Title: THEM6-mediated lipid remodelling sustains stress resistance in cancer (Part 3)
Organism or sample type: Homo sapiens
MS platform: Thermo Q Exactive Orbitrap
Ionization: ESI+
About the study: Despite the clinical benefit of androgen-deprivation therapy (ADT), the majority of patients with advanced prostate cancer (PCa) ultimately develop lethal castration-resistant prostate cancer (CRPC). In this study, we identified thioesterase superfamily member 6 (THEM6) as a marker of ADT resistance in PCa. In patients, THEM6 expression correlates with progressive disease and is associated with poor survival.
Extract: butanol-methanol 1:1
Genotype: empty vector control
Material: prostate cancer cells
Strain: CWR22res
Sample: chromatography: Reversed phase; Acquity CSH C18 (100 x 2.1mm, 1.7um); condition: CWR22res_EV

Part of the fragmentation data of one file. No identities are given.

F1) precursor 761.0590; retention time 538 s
| m/z | rel. int. |
|---|---|
| 184.0726 | 100 |
| 185.0761 | 8 |

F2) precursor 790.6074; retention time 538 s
| m/z | rel. int. |
|---|---|
| 605.5484 | 100 |
| 265.2515 | 4 |
| 95.0852 | 4 |
| 352.2834 | 3 |
| 81.0696 | 2 |
| 97.1008 | 2 |
| 267.2669 | 2 |
| 83.0852 | 2 |
| 109.1009 | 2 |
| 339.2879 | 2 |

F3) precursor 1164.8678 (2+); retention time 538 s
| m/z | rel. int. |
|---|---|
| 184.0726 | 100 |
| 783.5677 | 43 |
| 760.5926 | 35 |
| 782.5659 | 33 |
| 1680.8474 | 29 |
| 723.5036 | 29 |
| 1244.9985 | 28 |
| 808.5829 | 28 |
| 655.8433 | 23 |
| 740.0767 | 23 |
| 375.9386 | 20 |
| 227.2223 | 17 |
| 332.2513 | 17 |
| 244.3516 | 14 |

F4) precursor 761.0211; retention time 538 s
| m/z | rel. int. |
|---|---|
| 184.0725 | 100 |
| 185.0760 | 5 |

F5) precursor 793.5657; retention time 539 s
| m/z | rel. int. |
|---|---|
| 608.5580 | 100 |
| 652.5356 | 53 |
| 606.5515 | 30 |
| 607.5538 | 25 |
| 184.0730 | 8 |
| 608.4603 | 5 |
| 85.1009 | 5 |
| 109.1008 | 4 |
| 83.0852 | 4 |
| 81.0697 | 3 |
| 635.9374 | 3 |
| 341.2971 | 3 |
| 373.1907 | 3 |
| 267.2687 | 3 |

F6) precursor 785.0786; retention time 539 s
| m/z | rel. int. |
|---|---|
| 184.0726 | 100 |
| 146.9811 | 19 |
| 625.5182 | 7 |
| 185.0774 | 5 |
| 599.5057 | 5 |
| 626.5012 | 4 |
| 783.5619 | 4 |
| 86.0963 | 4 |
| 672.9182 | 4 |
| 345.1999 | 4 |
| 247.9974 | 3 |
| 539.0284 | 3 |
| 111.0612 | 3 |

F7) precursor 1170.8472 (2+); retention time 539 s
| m/z | rel. int. |
|---|---|
| 184.0727 | 100 |
| 605.5481 | 79 |
| 760.5828 | 47 |
| 606.5504 | 33 |
| 761.5915 | 28 |
| 786.6032 | 12 |
| 1547.1802 | 10 |
| 1520.1484 | 7 |
| 185.0764 | 6 |
| 1949.3794 | 5 |
| 1546.1875 | 5 |
| 1074.8456 | 5 |
| 1429.0201 | 5 |
| 1293.7587 | 4 |

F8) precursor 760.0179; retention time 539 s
| m/z | rel. int. |
|---|---|
| 184.0728 | 100 |

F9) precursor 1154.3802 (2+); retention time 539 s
| m/z | rel. int. |
|---|---|
| 184.0729 | 100 |
| 761.5902 | 26 |
| 760.5931 | 24 |
| 1008.6642 | 17 |
| 1280.6949 | 15 |
| 508.7890 | 15 |
| 232.1813 | 12 |
| 323.1487 | 12 |
| 311.3138 | 12 |
| 285.5760 | 10 |
| 270.8681 | 10 |
| 191.5423 | 9 |
| 176.0516 | 9 |

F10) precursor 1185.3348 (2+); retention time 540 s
| m/z | rel. int. |
|---|---|
| 605.5483 | 100 |
| 606.5516 | 46 |
| 607.5596 | 4 |
| 1024.2040 | 3 |
| 1096.2411 | 2 |
| 1084.5720 | 2 |
| 823.5762 | 2 |

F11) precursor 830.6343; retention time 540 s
| m/z | rel. int. |
|---|---|
| 184.0726 | 100 |
| 786.5967 | 16 |
| 466.9582 | 14 |
| 545.0002 | 12 |

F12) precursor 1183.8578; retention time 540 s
| m/z | rel. int. |
|---|---|
| 184.0728 | 100 |
| 605.5464 | 46 |
| 606.5499 | 19 |
| 786.5997 | 15 |
| 787.5926 | 9 |
| 591.4241 | 4 |
| 651.2224 | 4 |
| 589.7388 | 4 |
| 398.1425 | 4 |
| 381.1703 | 4 |
| 156.9868 | 3 |
| 386.4301 | 3 |
| 307.8482 | 3 |
| 161.9424 | 3 |

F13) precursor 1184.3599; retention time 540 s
| m/z | rel. int. |
|---|---|
| 184.0728 | 100 |
| 605.5505 | 37 |
| 606.5527 | 33 |
| 786.5971 | 15 |
| 787.5947 | 11 |
| 607.5534 | 8 |
| 185.0759 | 6 |
| 890.7861 | 5 |
| 790.3382 | 5 |
| 349.3716 | 5 |
| 102.0314 | 5 |
| 145.1186 | 5 |

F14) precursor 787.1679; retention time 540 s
| m/z | rel. int. |
|---|---|
| 184.0728 | 100 |
| 185.0762 | 10 |

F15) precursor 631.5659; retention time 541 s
| m/z | rel. int. |
|---|---|
| 631.5679 | 100 |
| 495.6971 | 63 |
| 416.1584 | 60 |
| 407.9971 | 54 |
| 422.7068 | 52 |
| 277.2014 | 51 |
| 492.7662 | 49 |
| 313.8778 | 48 |
| 155.1250 | 43 |
| 53.0134 | 41 |
| 81.9462 | 40 |

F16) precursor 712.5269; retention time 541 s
| m/z | rel. int. |
|---|---|
| 349.2702 | 100 |
| 79.0230 | 49 |
| 248.0560 | 49 |
| 214.0074 | 47 |
| 91.9814 | 46 |
| 166.1245 | 43 |

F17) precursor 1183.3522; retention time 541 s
| m/z | rel. int. |
|---|---|
| 184.0728 | 100 |
| 605.5482 | 75 |
| 786.5999 | 18 |
| 606.5497 | 14 |
| 427.4052 | 4 |
| 301.8270 | 4 |
| 349.1429 | 3 |
| 249.8368 | 3 |
| 350.9057 | 3 |
| 138.0251 | 3 |

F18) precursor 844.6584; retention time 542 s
| m/z | rel. int. |
|---|---|
| 184.0726 | 100 |
| 786.5906 | 26 |
| 721.1311 | 18 |
| 460.6782 | 16 |
| 257.8373 | 15 |
| 121.0456 | 13 |

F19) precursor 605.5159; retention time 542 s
| m/z | rel. int. |
|---|---|
| 277.1862 | 100 |
| 448.2276 | 92 |
| 83.0852 | 80 |
| 85.1008 | 79 |
| 95.0859 | 70 |

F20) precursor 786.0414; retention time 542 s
| m/z | rel. int. |
|---|---|
| 184.0728 | 100 |

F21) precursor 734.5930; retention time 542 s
| m/z | rel. int. |
|---|---|
| 184.0728 | 100 |

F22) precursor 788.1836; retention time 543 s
| m/z | rel. int. |
|---|---|
| 184.0727 | 100 |
| 185.0763 | 22 |
| 186.0770 | 8 |

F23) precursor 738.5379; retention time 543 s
| m/z | rel. int. |
|---|---|
| 361.2713 | 100 |
| 378.2735 | 47 |
| 682.8483 | 39 |
| 455.8001 | 27 |
| 70.9869 | 26 |
| 66.9489 | 23 |

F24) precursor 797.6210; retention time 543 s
| m/z | rel. int. |
|---|---|
| 184.0728 | 100 |
| 185.0767 | 8 |
| 625.5085 | 7 |
| 749.4976 | 6 |
| 797.6149 | 5 |
| 146.9814 | 4 |
| 86.0963 | 4 |
| 786.5963 | 4 |

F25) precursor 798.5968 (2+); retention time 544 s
| m/z | rel. int. |
|---|---|
| 184.0727 | 100 |
| 798.6055 | 26 |
| 809.5793 | 12 |
| 185.0757 | 9 |
| 808.5847 | 7 |
| 787.6037 | 6 |
| 810.5856 | 5 |
| 786.6038 | 4 |
| 788.6013 | 4 |
| 196.0727 | 3 |
| 750.5209 | 3 |
| 186.0772 | 3 |
| 749.5126 | 3 |
| 808.3192 | 3 |

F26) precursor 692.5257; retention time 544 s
| m/z | rel. int. |
|---|---|
| 551.5023 | 100 |
| 577.5153 | 27 |
| 184.0732 | 7 |
| 83.0854 | 6 |
| 132.0544 | 5 |
| 399.0786 | 5 |
| 179.9243 | 5 |
| 161.8129 | 5 |
| 138.0131 | 5 |
| 623.4742 | 4 |
| 109.1012 | 4 |
| 123.1170 | 4 |
| 247.2575 | 3 |

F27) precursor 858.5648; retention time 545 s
| m/z | rel. int. |
|---|---|
| 184.0729 | 100 |
| 760.5779 | 13 |
| 281.8359 | 11 |
| 439.7155 | 11 |
| 389.3340 | 10 |
| 109.1432 | 9 |
| 109.1344 | 9 |
| 164.9587 | 9 |
| 63.8880 | 8 |
| 79.0420 | 8 |

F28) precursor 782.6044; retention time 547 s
| m/z | rel. int. |
|---|---|
| 184.0727 | 100 |
| 146.9811 | 7 |
| 599.5002 | 7 |
| 723.4855 | 6 |
| 86.0962 | 3 |
| 577.5168 | 2 |

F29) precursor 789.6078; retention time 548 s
| m/z | rel. int. |
|---|---|
| 184.0728 | 100 |
| 185.0762 | 33 |
| 186.0772 | 25 |
| 789.6079 | 11 |
| 187.0810 | 3 |

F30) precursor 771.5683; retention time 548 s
| m/z | rel. int. |
|---|---|
| 184.0727 | 100 |
| 185.0766 | 12 |
| 771.5776 | 11 |
| 146.9814 | 10 |
| 588.4991 | 8 |
| 712.4946 | 7 |
| 86.0961 | 4 |
| 379.7979 | 2 |
| 566.5209 | 2 |

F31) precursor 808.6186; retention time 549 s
| m/z | rel. int. |
|---|---|
| 184.0728 | 100 |
| 625.5099 | 26 |
| 146.9814 | 22 |
| 749.5045 | 17 |
| 86.0962 | 11 |
| 603.5287 | 5 |
| 131.1187 | 3 |
| 81.9564 | 3 |
| 209.7990 | 3 |
| 178.7889 | 3 |

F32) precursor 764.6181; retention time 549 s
| m/z | rel. int. |
|---|---|
| 184.0728 | 100 |
| 764.6102 | 11 |
| 387.2891 | 10 |
| 185.0768 | 8 |
| 186.0784 | 6 |
| 378.2746 | 4 |
| 568.3852 | 4 |
| 263.9252 | 3 |
| 216.8848 | 3 |
| 152.8365 | 3 |
| 133.1020 | 3 |
| 71.0862 | 2 |

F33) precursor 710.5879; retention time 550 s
| m/z | rel. int. |
|---|---|
| 155.9334 | 100 |
| 205.9209 | 90 |
| 215.9236 | 81 |
| 206.0982 | 80 |

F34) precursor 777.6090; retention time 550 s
| m/z | rel. int. |
|---|---|
| 184.0726 | 100 |
| 185.0761 | 34 |
| 186.0770 | 25 |
| 777.5986 | 9 |
| 147.9971 | 3 |
| 396.7922 | 3 |
| 592.8068 | 3 |
| 453.9347 | 3 |
| 130.9323 | 3 |

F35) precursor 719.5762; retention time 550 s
| m/z | rel. int. |
|---|---|
| 578.5204 | 100 |
| 184.0727 | 8 |
| 577.5170 | 7 |
| 265.2516 | 2 |

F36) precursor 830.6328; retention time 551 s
| m/z | rel. int. |
|---|---|
| 184.0729 | 100 |
| 665.0242 | 14 |
| 517.2968 | 14 |
| 516.7989 | 13 |
| 266.9196 | 11 |

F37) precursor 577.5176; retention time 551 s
| m/z | rel. int. |
|---|---|
| 319.2990 | 100 |
| 402.4600 | 99 |
| 577.5164 | 94 |
| 147.0507 | 86 |
| 87.9170 | 81 |
| 81.0704 | 69 |
| 51.0706 | 63 |

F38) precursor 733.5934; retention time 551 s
| m/z | rel. int. |
|---|---|
| 184.0728 | 100 |

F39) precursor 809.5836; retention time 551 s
| m/z | rel. int. |
|---|---|
| 184.0727 | 100 |
| 809.5832 | 22 |
| 750.5042 | 18 |
| 626.5137 | 17 |
| 146.9814 | 17 |
| 596.4769 | 5 |
| 773.9475 | 5 |
| 682.9672 | 5 |
| 246.8669 | 5 |
| 445.2982 | 5 |
| 84.0683 | 4 |
| 75.8781 | 4 |
| 230.7742 | 4 |
| 87.0615 | 4 |

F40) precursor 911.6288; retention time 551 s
| m/z | rel. int. |
|---|---|
| 634.5744 | 100 |
| 633.5739 | 52 |
| 632.5660 | 47 |
| 342.3066 | 24 |
| 313.2713 | 12 |
| 473.2587 | 11 |
| 344.3118 | 10 |

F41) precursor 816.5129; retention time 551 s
| m/z | rel. int. |
|---|---|
| 577.5173 | 100 |
| 631.5634 | 68 |
| 184.0736 | 4 |
| 95.0851 | 4 |
| 563.4449 | 4 |
| 287.7560 | 4 |
| 121.1014 | 4 |
| 493.9220 | 4 |
| 102.8796 | 3 |
| 81.0696 | 3 |

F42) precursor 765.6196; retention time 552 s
| m/z | rel. int. |
|---|---|
| 184.0727 | 100 |
| 185.0757 | 12 |
| 186.1112 | 6 |
| 390.7810 | 6 |
| 397.4137 | 5 |

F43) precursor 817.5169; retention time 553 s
| m/z | rel. int. |
|---|---|
| 632.5684 | 100 |
| 578.5199 | 65 |
| 631.5610 | 8 |
| 632.4822 | 7 |
| 95.0851 | 7 |
| 601.6565 | 6 |
| 455.4673 | 6 |
| 93.9604 | 5 |
| 387.8978 | 5 |
| 64.9575 | 5 |
| 214.2003 | 5 |

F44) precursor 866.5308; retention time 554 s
| m/z | rel. int. |
|---|---|
| 627.5322 | 100 |
| 341.3055 | 19 |
| 601.4410 | 9 |
| 738.0941 | 9 |
| 631.4514 | 9 |
| 127.9455 | 7 |

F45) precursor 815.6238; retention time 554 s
| m/z | rel. int. |
|---|---|
| 184.0728 | 100 |
| 185.0764 | 49 |
| 186.0775 | 32 |
| 390.3068 | 15 |
| 181.1927 | 15 |
| 263.8328 | 14 |
| 77.9069 | 13 |
| 202.9525 | 12 |
| 206.8160 | 12 |

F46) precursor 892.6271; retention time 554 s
| m/z | rel. int. |
|---|---|
| 632.5649 | 100 |
| 615.5685 | 70 |
| 580.9838 | 17 |
| 341.3079 | 16 |
| 181.8490 | 16 |
| 85.1007 | 12 |

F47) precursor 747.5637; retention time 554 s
| m/z | rel. int. |
|---|---|
| 184.0728 | 100 |
| 606.5403 | 92 |
| 605.5365 | 16 |
| 604.5350 | 15 |
| 185.0762 | 10 |
| 639.0427 | 9 |
| 517.4320 | 9 |
| 110.1034 | 8 |
| 250.1441 | 8 |
| 272.2384 | 8 |
| 59.0605 | 8 |
| 110.0885 | 7 |
| 95.0384 | 7 |
| 97.1195 | 7 |

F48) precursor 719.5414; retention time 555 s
| m/z | rel. int. |
|---|---|
| 184.0727 | 100 |
| 578.5204 | 16 |
| 185.0762 | 14 |

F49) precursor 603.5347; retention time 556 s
| m/z | rel. int. |
|---|---|
| 91.2947 | 100 |
| 171.1781 | 66 |
| 83.2660 | 61 |
| 226.6493 | 60 |
| 135.0116 | 57 |
| 79.2973 | 54 |
| 67.1611 | 51 |
| 55.8017 | 50 |
| 58.4385 | 48 |
| 56.2893 | 47 |

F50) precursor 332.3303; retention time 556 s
| m/z | rel. int. |
|---|---|
| 332.3301 | 100 |
| 149.0592 | 35 |
| 91.2952 | 13 |
| 78.7321 | 7 |
| 85.7122 | 7 |
| 66.1573 | 7 |
| 220.4004 | 6 |
| 95.6403 | 6 |
| 68.2381 | 6 |
| 174.6842 | 6 |
| 93.9561 | 6 |
| 62.4010 | 5 |
| 57.5327 | 5 |
| 50.4581 | 5 |

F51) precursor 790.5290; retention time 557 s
| m/z | rel. int. |
|---|---|
| 605.5475 | 100 |
| 649.5152 | 18 |
| 164.0079 | 14 |
| 184.0730 | 10 |
| 790.5273 | 9 |
| 747.4937 | 8 |
| 341.3036 | 6 |
| 120.9656 | 4 |
| 95.0853 | 4 |
| 265.2520 | 3 |
| 186.0775 | 3 |
| 109.1011 | 2 |
| 97.1008 | 2 |
| 88.0387 | 2 |

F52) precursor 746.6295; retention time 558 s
| m/z | rel. int. |
|---|---|
| 184.0728 | 100 |
| 605.5394 | 62 |
| 185.0764 | 15 |
| 604.5375 | 8 |
| 603.5345 | 6 |
| 186.0770 | 4 |

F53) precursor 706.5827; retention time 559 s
| m/z | rel. int. |
|---|---|
| 565.5186 | 100 |
| 184.0720 | 76 |
| 285.2410 | 42 |
| 509.4897 | 33 |
| 313.2735 | 17 |
| 473.5170 | 12 |
| 545.6630 | 10 |
| 307.2968 | 10 |
| 143.9981 | 10 |
| 431.2552 | 9 |
| 286.7596 | 9 |
| 57.0699 | 8 |
| 51.9725 | 8 |

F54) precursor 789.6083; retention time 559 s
| m/z | rel. int. |
|---|---|
| 184.0728 | 100 |
| 185.0764 | 33 |
| 186.0773 | 22 |
| 789.6032 | 7 |
| 204.2073 | 5 |
| 707.3635 | 4 |
| 324.8078 | 4 |
| 323.3087 | 4 |

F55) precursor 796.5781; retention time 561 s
| m/z | rel. int. |
|---|---|
| 184.0728 | 100 |
| 655.5547 | 2 |

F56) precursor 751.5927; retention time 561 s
| m/z | rel. int. |
|---|---|
| 184.0727 | 100 |
| 185.0764 | 49 |
| 186.0776 | 46 |
| 202.1194 | 13 |
| 319.7558 | 13 |
| 208.8899 | 11 |

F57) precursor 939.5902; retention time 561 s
| m/z | rel. int. |
|---|---|
| 283.0178 | 100 |
| 737.3160 | 45 |
| 164.9773 | 39 |
| 167.1963 | 39 |
| 368.3842 | 36 |
| 95.9950 | 34 |

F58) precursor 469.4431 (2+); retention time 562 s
| m/z | rel. int. |
|---|---|
| 341.3510 | 100 |
| 268.2979 | 37 |
| 469.4368 | 31 |
| 760.9432 | 27 |
| 597.5338 | 25 |
| 245.5244 | 25 |
| 368.2577 | 24 |
| 91.2923 | 23 |
| 158.3481 | 22 |
| 911.2280 | 22 |
| 428.4913 | 21 |
| 342.3567 | 21 |
| 819.2332 | 21 |
| 71.1555 | 21 |

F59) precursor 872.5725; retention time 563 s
| m/z | rel. int. |
|---|---|
| 184.0727 | 100 |
| 774.5906 | 28 |
| 806.0048 | 12 |
| 170.0394 | 11 |
| 786.1003 | 10 |
| 319.2487 | 9 |
| 490.9746 | 9 |
| 259.1334 | 9 |
| 138.9217 | 9 |

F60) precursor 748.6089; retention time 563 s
| m/z | rel. int. |
|---|---|
| 184.0727 | 100 |
| 185.0764 | 6 |
| 186.0770 | 4 |
